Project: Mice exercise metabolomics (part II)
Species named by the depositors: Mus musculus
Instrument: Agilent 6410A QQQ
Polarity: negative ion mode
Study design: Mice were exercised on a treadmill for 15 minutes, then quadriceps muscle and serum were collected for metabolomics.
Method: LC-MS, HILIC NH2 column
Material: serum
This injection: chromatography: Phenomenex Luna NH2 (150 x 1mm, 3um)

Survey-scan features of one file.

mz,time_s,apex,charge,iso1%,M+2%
249.045,997,2.5e3,-,-,-
257.823,998,3.0e3,-,-,-
312.915,1000,2.8e3,-,-,-
255.237,1001,4.9e3,-,-,-
361.078,1005,3.8e4,-,-,-
346.060,1005,2.6e4,1,12,2
360.075,1005,4.2e3,-,-,-
360.080,1006,4.9e3,-,-,-
195.815,1008,2.6e3,-,-,-
175.048,1009,1.1e4,-,-,-
249.044,1010,2.8e3,-,-,-
258.927,1011,3.8e3,-,-,-
165.025,1011,3.6e3,-,-,-
248.976,1011,3.3e3,-,-,-
121.034,1011,3.2e3,1,12,-
288.918,1012,8.3e3,-,-,-
197.812,1012,3.0e3,-,-,-
287.918,1012,2.8e3,-,-,-
258.925,1014,3.9e3,-,-,-
257.826,1015,2.6e3,-,-,-
119.035,1017,3.0e3,-,-,-
210.937,1021,1.1e4,-,-,-
197.812,1023,3.0e3,-,-,-
234.927,1025,3.8e3,-,-,-
247.051,1031,6.1e3,-,-,-
172.968,1033,1.3e4,-,-,-
197.817,1033,3.2e3,-,-,-
209.944,1033,2.4e3,-,-,-
160.846,1035,2.5e3,-,-,-
232.934,1036,2.5e4,-,-,-
288.920,1036,8.1e3,-,-,-
292.901,1036,3.1e3,-,-,-
160.852,1036,2.4e3,-,-,-
255.826,1038,3.0e3,-,-,-
207.074,1042,7.0e3,-,-,-
233.929,1042,4.7e3,-,-,-
197.809,1043,2.9e3,-,-,-
249.039,1045,2.6e3,-,-,-
258.926,1047,4.3e3,-,-,-
283.269,1047,2.3e3,1,24,-
234.926,1049,3.7e3,-,-,-
310.906,1052,3.1e3,-,-,-
297.826,1052,2.5e3,-,-,-
134.898,1055,5.7e3,1,12,40
272.886,1055,3.5e3,1,23,-
194.909,1056,7.8e3,-,-,-
255.829,1057,2.7e3,-,-,-
195.814,1057,2.6e3,-,-,-
362.054,1058,1.6e4,1,16,4
233.930,1060,4.5e3,-,-,-
287.915,1060,3.1e3,-,-,-
249.043,1062,2.6e3,-,-,-
210.934,1063,9.9e3,1,11,-
287.919,1065,3.0e3,-,-,-
248.979,1065,2.6e3,-,-,-
210.936,1067,1.0e4,-,-,-
194.913,1067,2.9e3,-,-,-
325.024,1067,2.3e3,-,-,-
154.949,1068,6.6e3,1,15,-
160.843,1068,2.4e3,-,-,-
134.896,1068,2.4e3,-,-,-
233.927,1069,3.9e3,-,-,-
209.939,1069,2.8e3,-,-,-
232.933,1070,2.4e4,-,-,-
292.900,1070,3.6e3,-,-,-
234.929,1070,3.4e3,-,-,-
286.919,1073,1.8e4,-,-,-
310.906,1073,3.3e3,-,-,-
209.941,1073,2.9e3,-,-,-
208.939,1076,2.4e4,-,-,-
233.929,1076,4.8e3,-,-,-
247.045,1078,6.7e3,1,17,-
288.914,1084,8.2e3,-,-,-
249.041,1084,2.6e3,-,-,-
232.928,1085,2.7e4,-,-,-
154.952,1089,6.9e3,-,-,-
366.890,1090,2.3e3,-,-,-
487.287,1095,3.5e3,1,35,-
257.825,1095,2.7e3,-,-,-
209.941,1095,2.5e3,-,-,-
195.814,1096,2.4e3,-,-,-
286.916,1098,1.9e4,-,-,-
275.022,1101,7.9e3,-,-,-
234.926,1101,3.8e3,-,-,-
207.076,1102,5.8e3,-,-,-
292.895,1103,3.9e3,-,-,-
257.822,1103,2.7e3,-,-,-
209.937,1104,2.6e3,-,-,-
364.893,1107,4.0e3,-,-,-
136.941,1107,2.5e3,-,-,-
155.000,1113,3.5e3,-,-,-
147.034,1113,2.7e3,-,-,-
191.024,1114,1.5e5,1,7,-
742.071,1114,2.1e4,1,29,8
173.012,1114,1.7e4,1,7,-
620.023,1114,5.5e3,1,22,-
111.012,1114,4.4e3,1,11,-
117.023,1114,4.1e3,-,-,-
129.023,1114,3.9e3,-,-,-
294.998,1115,8.0e3,1,17,-
372.974,1115,4.3e3,1,31,12
197.811,1115,3.1e3,-,-,-
119.035,1116,2.4e3,-,-,-
195.814,1117,2.3e3,-,-,-
301.017,1120,1.6e4,1,8,7
378.995,1120,1.5e4,1,15,12
116.029,1120,9.7e3,-,-,-
417.099,1120,4.8e3,-,-,-
300.020,1120,4.5e3,-,-,-
377.998,1120,4.1e3,-,-,-
196.040,1120,2.4e3,-,-,-
197.043,1121,8.9e4,-,-,-
431.120,1121,2.3e3,-,-,-
207.073,1128,6.6e3,1,16,-
175.045,1129,1.0e4,-,-,-
196.981,1129,2.6e3,-,-,-
234.928,1130,3.4e3,-,-,-
160.846,1131,2.3e3,-,-,-
184.991,1135,5.1e3,-,-,-
247.045,1140,5.6e3,-,-,-
208.938,1141,2.3e4,-,-,-
154.951,1141,8.0e3,-,-,-
292.894,1141,3.5e3,-,-,-
258.925,1143,5.2e3,1,23,-
233.928,1144,4.5e3,-,-,-
234.926,1147,3.7e3,-,-,-
364.893,1148,3.9e3,1,25,-
78.963,1154,3.8e3,-,-,-
167.982,1155,5.8e3,-,-,-
166.978,1155,4.2e3,-,-,-
245.959,1155,3.6e3,-,-,-
323.936,1155,2.8e3,-,-,-
336.902,1164,4.7e3,-,-,-
255.236,1164,4.4e3,-,-,-
426.025,1166,1.7e4,1,12,-
175.046,1166,1.1e4,-,-,-
197.811,1170,2.7e3,-,-,-
232.929,1174,2.5e4,-,-,-
234.927,1175,3.9e3,-,-,-
119.035,1178,2.3e3,-,-,-
258.925,1180,5.8e3,-,-,-
209.938,1180,2.7e3,-,-,-
232.929,1181,2.5e4,-,-,-
288.914,1181,7.9e3,-,-,-
191.022,1181,3.1e3,-,-,-
175.047,1182,1.1e4,-,-,-
287.915,1183,2.9e3,-,-,-
292.895,1184,3.8e3,-,-,-
312.911,1187,4.0e3,-,-,-
297.827,1187,2.3e3,-,-,-
173.961,1188,2.6e3,-,-,-
210.940,1189,9.1e3,-,-,-
207.073,1190,6.6e3,-,-,-
255.238,1195,3.8e3,-,-,-
345.013,1198,6.2e3,-,-,-
338.995,1198,4.4e3,-,-,-
207.079,1202,6.0e3,-,-,-
197.816,1202,2.3e3,-,-,-
233.927,1203,4.3e3,-,-,-
210.936,1205,9.7e3,-,-,-
209.938,1206,2.7e3,-,-,-
310.904,1209,2.9e3,-,-,-
255.828,1209,2.3e3,-,-,-
247.048,1213,5.1e3,-,-,-
442.022,1214,1.0e4,-,-,-
808.121,1215,2.3e4,1,31,10
403.559,1215,1.0e4,2,33,-
249.041,1216,2.3e3,-,-,-
207.076,1219,6.6e3,1,19,-
209.940,1219,2.4e3,-,-,-
233.930,1221,4.1e3,-,-,-
175.047,1227,1.1e4,-,-,-
364.890,1227,3.7e3,-,-,-
288.912,1229,7.4e3,-,-,-
255.235,1229,3.5e3,-,-,-
233.931,1230,4.2e3,-,-,-
209.938,1230,2.7e3,-,-,-
119.035,1230,2.4e3,-,-,-
310.907,1231,3.0e3,-,-,-
233.926,1232,4.1e3,-,-,-
330.923,1232,3.0e3,-,-,-
207.076,1234,6.4e3,-,-,-
292.897,1234,3.3e3,-,-,-
172.962,1239,2.0e4,-,-,-
232.927,1240,2.5e4,-,-,-
287.915,1240,2.6e3,-,-,-
292.894,1245,3.4e3,-,-,-
330.920,1245,2.7e3,1,31,-
208.937,1247,2.0e4,-,-,-
173.963,1248,2.4e3,-,-,-
258.925,1249,6.9e3,-,-,-
287.916,1251,2.8e3,-,-,-
234.926,1252,3.9e3,-,-,-
288.914,1254,7.8e3,-,-,-
174.960,1254,2.4e3,-,-,-
249.042,1256,2.3e3,-,-,-
207.073,1257,6.7e3,1,20,-
247.045,1257,5.1e3,-,-,-
210.935,1259,9.2e3,1,16,-
292.895,1259,3.5e3,-,-,-
